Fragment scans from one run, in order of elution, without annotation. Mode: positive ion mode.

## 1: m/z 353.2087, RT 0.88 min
116.965; 21 / 127.091; 7 / 146.875; 21
148.890; 4 / 160.973; 12 / 232.983; 69
293.004; 100 / 294.196; 6

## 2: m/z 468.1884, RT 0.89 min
175.013; 6 / 275.072; 5 / 331.127; 26
377.092; 17 / 387.195; 13 / 395.102; 48
427.142; 5 / 433.147; 10 / 433.158; 5
451.167; 100 / 468.184; 14

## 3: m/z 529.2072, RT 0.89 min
409.176; 20 / 473.146; 100 / 529.209; 37

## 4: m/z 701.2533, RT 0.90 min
116.969; 5 / 195.036; 59 / 451.166; 10
645.194; 14 / 701.254; 100

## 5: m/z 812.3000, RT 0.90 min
158.973; 6 / 195.034; 5 / 195.054; 1
275.039; 23 / 277.044; 2 / 306.081; 26
451.163; 2 / 618.005; 11 / 618.027; 5
756.216; 2 / 756.251; 3 / 809.713; 3
812.302; 100

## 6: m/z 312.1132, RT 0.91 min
118.088; 100 / 141.071; 6 / 195.033; 4
233.982; 14 / 253.160; 10 / 277.217; 7
312.116; 9

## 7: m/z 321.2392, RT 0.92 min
59.066; 3 / 117.071; 4 / 161.058; 3
179.086; 4 / 191.033; 6 / 229.099; 3
236.102; 2 / 239.131; 43 / 243.074; 2
247.116; 3 / 280.152; 3 / 280.167; 3
321.241; 100

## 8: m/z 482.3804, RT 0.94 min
116.969; 18 / 133.098; 8 / 134.977; 6
195.036; 100 / 195.057; 5 / 285.261; 6
313.119; 7 / 313.251; 4 / 383.341; 4
401.336; 10 / 411.332; 11 / 411.358; 5
425.116; 15 / 426.095; 4 / 426.114; 17
429.333; 37 / 447.348; 25 / 465.363; 18
482.386; 13

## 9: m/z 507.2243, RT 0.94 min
165.030; 3 / 175.019; 10 / 195.029; 6
275.064; 6 / 313.109; 5 / 331.127; 13
331.147; 4 / 339.046; 5 / 369.178; 3
377.091; 5 / 377.103; 13 / 395.092; 5
395.109; 7 / 433.140; 9 / 451.164; 100
451.194; 7

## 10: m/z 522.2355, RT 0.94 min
163.015; 3 / 260.991; 6 / 337.026; 15
393.088; 45 / 449.153; 100 / 505.236; 11
522.240; 28

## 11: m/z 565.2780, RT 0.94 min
59.064; 9 / 116.968; 2 / 195.036; 23
268.948; 3 / 329.009; 11 / 353.044; 2
371.055; 64 / 509.215; 13 / 565.279; 100

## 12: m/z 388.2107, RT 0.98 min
116.968; 6 / 163.075; 9 / 175.015; 26
195.036; 4 / 259.074; 13 / 315.133; 55
315.153; 19 / 371.199; 100 / 388.215; 73

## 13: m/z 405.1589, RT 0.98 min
116.968; 8 / 175.016; 19 / 195.034; 24
231.077; 5 / 293.035; 33 / 347.218; 4
349.094; 100 / 349.121; 7 / 349.137; 4
405.157; 73

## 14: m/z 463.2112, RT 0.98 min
59.064; 22 / 59.071; 9 / 59.082; 8
195.036; 4 / 254.963; 5 / 381.105; 3
463.213; 100

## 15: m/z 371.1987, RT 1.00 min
116.969; 43 / 134.979; 7 / 152.991; 4
159.014; 6 / 161.031; 5 / 175.015; 27
182.840; 5 / 192.897; 3 / 195.036; 100
232.987; 5 / 259.071; 4 / 268.951; 15
294.997; 3 / 310.997; 9 / 315.136; 63
329.007; 25 / 353.044; 7 / 371.198; 31

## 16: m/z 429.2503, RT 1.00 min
59.065; 21 / 59.086; 3 / 193.025; 4
195.038; 11 / 329.012; 13 / 371.054; 19
371.075; 4 / 429.247; 100

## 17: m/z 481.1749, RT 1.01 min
83.052; 6 / 112.998; 3 / 175.018; 8
175.035; 2 / 195.041; 23 / 313.120; 7
369.051; 10 / 369.178; 7 / 425.111; 83
481.176; 100

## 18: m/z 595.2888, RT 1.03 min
59.063; 6 / 59.073; 1 / 401.195; 21
474.957; 2 / 481.170; 4 / 535.208; 1
539.229; 3 / 539.259; 4 / 553.128; 1
595.289; 100

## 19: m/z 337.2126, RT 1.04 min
59.063; 2 / 59.079; 1 / 143.119; 12
154.935; 8 / 174.920; 16 / 195.034; 5
201.046; 7 / 214.954; 7 / 215.036; 2
216.950; 8 / 232.143; 2 / 254.151; 8
258.967; 10 / 277.024; 5 / 277.038; 11
279.109; 5 / 337.216; 100

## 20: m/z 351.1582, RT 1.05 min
133.025; 4 / 193.064; 59 / 195.040; 5
202.075; 4 / 203.089; 7 / 221.095; 12
231.075; 10 / 231.088; 3 / 233.062; 18
259.076; 20 / 277.085; 100 / 295.097; 5
309.156; 3 / 332.882; 6 / 351.155; 14

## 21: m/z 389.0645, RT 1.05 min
116.969; 35 / 134.979; 5 / 195.036; 100
371.053; 17 / 389.064; 5

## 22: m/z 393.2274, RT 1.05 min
149.023; 21 / 195.035; 9 / 219.179; 4
275.169; 5 / 292.201; 4 / 293.182; 5
309.200; 3 / 311.184; 7 / 352.164; 5
376.259; 100

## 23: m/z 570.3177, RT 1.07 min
184.074; 49 / 195.036; 22 / 195.055; 3
449.158; 4 / 510.136; 2 / 529.316; 5
570.313; 100

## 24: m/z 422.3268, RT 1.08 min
81.075; 2 / 85.032; 5 / 107.088; 3
127.086; 3 / 149.024; 1 / 195.036; 6
279.157; 5 / 321.121; 5 / 349.092; 17
377.270; 1 / 381.130; 21 / 386.318; 10
405.156; 9 / 422.325; 100

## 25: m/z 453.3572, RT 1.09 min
56.966; 4 / 217.018; 39 / 259.065; 81
332.025; 10 / 399.354; 21 / 417.340; 22
435.342; 100 / 453.353; 68

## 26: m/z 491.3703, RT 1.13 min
195.034; 36 / 195.052; 13 / 403.366; 100
413.339; 10 / 431.168; 30 / 431.256; 30
473.380; 31

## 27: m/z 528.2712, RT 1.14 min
195.033; 4 / 387.251; 100 / 427.004; 6

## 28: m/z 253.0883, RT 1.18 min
59.064; 37 / 114.954; 3 / 116.969; 76
134.978; 5 / 152.989; 3 / 195.037; 100
253.089; 8

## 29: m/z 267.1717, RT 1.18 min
80.974; 6 / 98.986; 100 / 116.981; 4
129.071; 5 / 155.047; 34 / 155.082; 4
165.070; 6 / 211.107; 30 / 225.123; 7
225.141; 5 / 267.171; 31

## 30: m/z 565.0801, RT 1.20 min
116.969; 4 / 195.036; 28 / 268.953; 4
310.997; 6 / 329.009; 15 / 353.044; 4
371.055; 100

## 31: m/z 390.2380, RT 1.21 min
116.969; 44 / 117.971; 19 / 134.980; 7
152.990; 4 / 195.036; 100 / 196.039; 89
306.185; 9 / 372.058; 29 / 390.237; 24

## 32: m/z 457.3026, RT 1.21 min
59.061; 5 / 59.069; 23 / 156.140; 15
397.234; 24 / 457.305; 100

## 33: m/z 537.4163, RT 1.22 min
149.093; 6 / 195.037; 30 / 281.046; 32
389.342; 47 / 405.371; 29 / 465.372; 41
479.203; 100 / 519.404; 76 / 537.422; 77

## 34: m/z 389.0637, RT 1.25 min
116.968; 36 / 134.979; 5 / 195.036; 100
371.054; 16 / 389.066; 4

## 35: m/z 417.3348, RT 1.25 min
59.067; 4 / 97.065; 5 / 116.967; 15
119.083; 1 / 121.066; 4 / 157.100; 2
177.124; 3 / 195.034; 11 / 195.048; 7
205.198; 2 / 229.166; 2 / 229.199; 4
253.191; 8 / 269.192; 2 / 271.198; 4
381.312; 25 / 399.322; 9 / 399.337; 7
417.332; 100

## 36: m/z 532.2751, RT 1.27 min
104.108; 6 / 162.947; 1 / 338.205; 7
417.171; 6 / 473.197; 13 / 532.276; 100

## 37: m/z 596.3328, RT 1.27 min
184.073; 61 / 596.333; 100

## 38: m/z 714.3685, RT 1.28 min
184.073; 14 / 502.327; 5 / 520.338; 100
714.367; 13

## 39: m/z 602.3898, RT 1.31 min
104.108; 4 / 184.073; 13 / 526.330; 6
544.340; 100 / 602.392; 8

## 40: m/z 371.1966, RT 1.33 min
57.074; 1 / 71.051; 1 / 83.051; 2
101.066; 2 / 114.953; 1 / 116.968; 10
134.978; 2 / 147.118; 2 / 159.021; 21
165.029; 1 / 195.036; 19 / 211.051; 1
215.082; 12 / 226.905; 1 / 250.966; 1
267.000; 1 / 268.953; 2 / 310.996; 3
329.006; 6 / 353.046; 1 / 355.070; 6
371.198; 100

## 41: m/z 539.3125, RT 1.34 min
86.101; 3 / 104.109; 10 / 104.124; 2
125.000; 9 / 136.931; 3 / 162.944; 2
166.063; 2 / 184.073; 38 / 240.107; 4
258.108; 4 / 319.193; 6 / 337.274; 4
443.188; 2 / 455.187; 15 / 479.183; 5
499.234; 2 / 500.745; 2 / 502.258; 6
502.329; 11 / 509.785; 7 / 520.343; 3
539.314; 100

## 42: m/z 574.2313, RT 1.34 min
78.998; 1 / 83.052; 1 / 135.021; 1
147.020; 1 / 165.032; 1 / 176.011; 12
184.074; 2 / 184.085; 1 / 185.069; 1
204.042; 10 / 211.055; 2 / 228.041; 1
274.084; 3 / 274.106; 2 / 322.030; 1
322.109; 2 / 323.173; 1 / 353.191; 3
368.066; 22 / 368.097; 2 / 518.181; 1
574.232; 100

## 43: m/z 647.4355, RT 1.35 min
104.108; 34 / 217.022; 2 / 455.188; 2
502.266; 4 / 502.304; 2 / 531.230; 3
550.296; 2 / 586.190; 2 / 645.379; 4
647.440; 100

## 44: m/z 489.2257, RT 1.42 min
59.065; 50 / 195.034; 4 / 197.073; 2
237.083; 6 / 448.194; 3 / 489.231; 100

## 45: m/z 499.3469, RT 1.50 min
59.065; 1 / 59.072; 1 / 124.999; 3
127.010; 3 / 184.072; 29 / 185.077; 22
186.079; 17 / 186.100; 2 / 187.080; 9
195.036; 2 / 305.166; 1 / 327.284; 6
458.265; 2 / 481.327; 2 / 481.351; 3
499.347; 100

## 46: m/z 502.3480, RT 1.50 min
89.061; 3 / 121.105; 3 / 133.088; 4
165.091; 3 / 177.111; 3 / 216.063; 2
232.983; 19 / 247.212; 4 / 271.158; 3
291.241; 5 / 313.277; 12 / 319.285; 8
359.207; 16 / 361.272; 17 / 443.273; 20
461.190; 44 / 461.231; 4 / 467.376; 2
479.202; 3 / 484.278; 14 / 485.346; 34
502.348; 100

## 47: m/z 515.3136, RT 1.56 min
86.098; 1 / 104.108; 12 / 162.947; 3
163.015; 1 / 184.073; 1 / 240.100; 3
286.939; 1 / 295.195; 1 / 313.273; 4
316.949; 1 / 359.183; 1 / 419.188; 2
419.253; 1 / 431.187; 4 / 449.200; 1
475.216; 2 / 476.772; 1 / 478.259; 4
478.329; 13 / 485.776; 6 / 513.686; 2
515.314; 100

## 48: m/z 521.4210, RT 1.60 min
86.097; 4 / 101.062; 6 / 104.109; 14
105.112; 4 / 125.001; 17 / 166.064; 5
184.073; 92 / 185.077; 11 / 313.274; 6
343.260; 4 / 391.349; 9 / 405.378; 8
461.183; 7 / 461.252; 11 / 462.254; 28
467.400; 7 / 478.323; 4 / 485.399; 5
503.328; 23 / 503.412; 25 / 503.433; 4
521.421; 100

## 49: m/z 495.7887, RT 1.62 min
104.108; 7 / 125.001; 5 / 184.074; 100
258.109; 11 / 313.279; 6 / 419.257; 3
441.371; 11 / 477.400; 7 / 478.329; 90

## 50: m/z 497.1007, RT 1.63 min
86.099; 7 / 104.108; 25 / 125.001; 10
166.064; 4 / 184.074; 100 / 185.077; 10
258.112; 4 / 313.274; 9 / 478.329; 41
479.331; 20 / 494.771; 6

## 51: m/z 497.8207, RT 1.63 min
86.099; 8 / 104.108; 24 / 105.111; 8
125.001; 11 / 166.064; 3 / 184.074; 100
185.077; 34 / 314.279; 6 / 479.332; 47
495.767; 4

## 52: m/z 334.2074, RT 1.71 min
146.874; 5 / 148.891; 4 / 232.983; 17
293.004; 11 / 293.180; 100 / 311.188; 12

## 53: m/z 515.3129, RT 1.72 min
86.098; 1 / 104.108; 11 / 162.945; 4
195.037; 1 / 240.102; 1 / 290.932; 1
295.202; 2 / 313.275; 3 / 316.947; 1
346.011; 1 / 367.147; 2 / 409.171; 1
411.151; 1 / 419.258; 2 / 431.187; 3
475.215; 4 / 478.257; 4 / 478.281; 2
478.328; 14 / 485.776; 6 / 513.713; 2
515.313; 100

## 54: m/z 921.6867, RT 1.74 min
400.346; 3 / 426.357; 51 / 496.348; 2
921.692; 100

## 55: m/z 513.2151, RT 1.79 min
187.017; 4 / 250.985; 17 / 457.151; 100
513.218; 31

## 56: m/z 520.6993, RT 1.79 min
86.098; 9 / 104.109; 42 / 124.999; 11
184.074; 100 / 518.757; 14

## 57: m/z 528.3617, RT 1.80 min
104.108; 7 / 125.001; 3 / 161.019; 3
166.063; 3 / 184.074; 23 / 232.980; 2
339.291; 8 / 425.269; 6 / 431.196; 2
469.290; 49 / 478.327; 2 / 498.788; 4
504.349; 7 / 526.683; 3 / 528.365; 100

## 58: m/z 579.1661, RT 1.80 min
117.012; 11 / 223.049; 4 / 279.113; 2
279.129; 2 / 335.179; 6 / 339.294; 5
433.150; 4 / 467.041; 2 / 485.264; 8
549.160; 55 / 579.169; 100

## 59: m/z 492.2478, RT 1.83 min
117.011; 7 / 165.031; 12 / 183.042; 29
184.046; 7 / 229.004; 47 / 230.004; 30
377.092; 13 / 379.101; 8 / 380.112; 14
435.165; 13 / 435.191; 3 / 436.172; 100
475.211; 14

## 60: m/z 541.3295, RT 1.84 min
86.097; 1 / 104.109; 10 / 125.000; 2
162.941; 1 / 163.015; 1 / 184.072; 8
219.165; 1 / 219.174; 2 / 222.019; 2
321.207; 4 / 339.294; 4 / 445.198; 2
457.197; 6 / 457.234; 5 / 475.213; 1
500.204; 6 / 504.353; 14 / 511.796; 9
511.829; 2 / 523.434; 2 / 539.629; 2
541.329; 100

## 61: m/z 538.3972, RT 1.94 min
86.099; 6 / 104.106; 5 / 125.001; 6
184.077; 6 / 223.062; 6 / 240.106; 10
259.013; 34 / 327.287; 19 / 435.240; 6
441.169; 20 / 441.185; 15 / 465.180; 16
473.262; 21 / 478.178; 7 / 478.194; 26
480.344; 100 / 480.370; 5 / 485.398; 6
503.413; 26 / 521.233; 9 / 521.428; 6
532.345; 19

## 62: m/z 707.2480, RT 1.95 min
217.019; 9 / 427.012; 24 / 457.152; 100
513.216; 46 / 707.245; 74

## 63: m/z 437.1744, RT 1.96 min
83.049; 3 / 117.009; 4 / 118.015; 3
119.015; 2 / 119.028; 2 / 147.021; 4
149.029; 3 / 161.024; 2 / 165.031; 7
166.035; 6 / 167.034; 3 / 183.041; 12
184.043; 5 / 185.046; 6 / 198.993; 6
217.091; 3 / 229.003; 21 / 230.006; 15
231.007; 20 / 380.114; 6 / 381.119; 11
437.176; 100

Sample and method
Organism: Homo sapiens
Method: QTOF positive mode
Material: plasma
Project: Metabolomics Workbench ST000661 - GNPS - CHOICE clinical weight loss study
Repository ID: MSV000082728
